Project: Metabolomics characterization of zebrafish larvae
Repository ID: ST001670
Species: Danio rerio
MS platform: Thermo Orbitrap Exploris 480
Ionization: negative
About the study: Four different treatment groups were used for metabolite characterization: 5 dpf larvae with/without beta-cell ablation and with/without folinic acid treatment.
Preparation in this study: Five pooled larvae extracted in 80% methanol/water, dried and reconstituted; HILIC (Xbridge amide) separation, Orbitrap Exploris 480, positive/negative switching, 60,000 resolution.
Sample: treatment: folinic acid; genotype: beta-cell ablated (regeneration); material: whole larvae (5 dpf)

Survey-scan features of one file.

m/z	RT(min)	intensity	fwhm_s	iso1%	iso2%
227.059	5.49	6.7e4	20	-	-
120.020	5.49	6.4e4	22	-	-
88.004	5.50	3.7e5	13	-	-
236.099	5.50	1.8e5	20	-	-
333.094	5.50	1.5e5	17	-	-
469.134	5.50	8.5e4	14	-	-
238.065	5.50	7.1e4	9	-	-
344.118	5.52	1.2e5	13	-	-
235.109	5.52	5.6e4	20	-	-
286.127	5.53	9.3e4	24	-	-
218.068	5.53	8.8e4	11	-	-
744.566	5.54	3.7e5	33	45	-
348.092	5.54	1.7e5	20	-	-
495.147	5.54	1.4e5	18	-	-
186.046	5.54	1.3e5	20	-	-
300.092	5.54	9.9e4	16	-	-
457.134	5.54	9.0e4	18	-	-
115.021	5.54	7.2e4	16	-	-
79.030	5.55	5.5e5	26	-	-
104.025	5.55	3.4e5	149	-	-
307.067	5.55	1.3e5	25	-	-
472.152	5.55	9.7e4	20	-	-
286.068	5.55	7.3e4	22	-	-
270.040	5.55	7.0e4	9	-	-
120.032	5.56	2.5e5	16	-	-
236.095	5.57	3.8e5	24	-	-
89.028	5.57	1.0e5	14	-	-
135.042	5.57	7.1e4	13	-	-
334.056	5.57	5.7e4	23	-	-
326.111	5.58	2.9e5	20	-	-
264.074	5.58	1.5e5	22	-	-
190.052	5.58	1.4e5	21	-	-
219.087	5.58	6.9e4	19	-	-
88.004	5.60	4.5e5	4	-	-
289.038	5.60	6.6e4	6	-	-
236.091	5.61	3.5e5	25	-	-
474.168	5.62	5.4e5	20	-	-
187.042	5.62	4.3e5	21	-	-
91.031	5.62	1.1e5	20	-	-
399.128	5.63	5.2e5	19	17	-
822.548	5.63	4.4e5	41	42	-
304.067	5.63	3.2e5	22	-	-
300.193	5.63	1.7e5	18	-	-
163.039	5.63	1.1e5	26	-	-
422.114	5.63	8.7e4	24	-	-
319.097	5.63	6.5e4	8	-	-
844.561	5.63	5.9e4	26	-	-
327.114	5.65	8.0e4	24	-	-
157.012	5.65	5.4e4	35	-	-
824.544	5.66	3.4e5	46	-	-
736.492	5.66	1.5e5	41	-	-
797.545	5.67	1.0e5	31	-	-
236.104	5.67	9.6e4	25	-	-
236.063	5.70	3.0e5	7	-	-
236.054	5.70	6.7e4	7	-	-
342.050	5.70	5.6e4	18	-	-
252.074	5.71	8.5e4	31	-	-
737.496	5.71	7.1e4	27	-	-
800.549	5.71	5.7e4	27	-	-
410.134	5.72	7.4e4	19	-	-
253.050	5.72	6.5e4	16	-	-
172.044	5.74	1.2e5	26	-	-
89.028	5.74	7.0e4	12	-	-
79.030	5.75	4.9e5	10	-	-
164.058	5.76	2.7e5	28	-	-
293.151	5.76	1.4e5	19	21	-
388.112	5.78	1.1e5	11	-	-
397.116	5.78	9.9e4	11	-	-
152.023	5.78	5.6e4	14	-	-
198.019	5.79	8.3e4	12	-	-
202.069	5.80	5.7e4	7	-	-
116.929	5.81	4.0e5	5	-	-
256.095	5.81	1.6e5	24	-	-
159.034	5.81	1.1e5	14	-	-
159.028	5.82	3.8e5	17	-	-
303.130	5.82	8.9e4	15	-	-
208.077	5.82	8.0e4	11	-	-
202.091	5.83	6.3e4	5	-	-
202.066	5.83	6.0e4	7	-	-
96.020	5.85	7.6e4	13	-	-
297.244	5.87	6.5e4	42	-	-
177.041	5.88	6.0e4	19	-	-
94.013	5.88	5.6e4	36	-	-
95.025	5.89	2.8e5	47	-	-
265.100	5.90	9.1e4	21	-	-
114.031	5.92	1.5e5	19	-	-
116.929	5.93	4.3e5	20	-	-
873.576	5.93	1.4e5	39	-	-
103.015	5.93	9.9e4	29	-	-
140.010	5.93	7.4e4	15	-	-
783.585	5.93	6.4e4	8	-	-
746.577	5.93	6.0e4	47	-	-
236.043	5.97	2.7e5	12	11	-
95.025	5.97	2.6e5	7	-	-
865.579	5.97	1.7e5	39	-	-
782.582	5.97	1.0e5	12	-	-
764.514	5.97	8.3e4	27	27	-
785.582	5.97	6.3e4	12	52	-
870.577	5.97	5.9e4	23	-	-
802.560	5.97	5.9e4	3	-	-
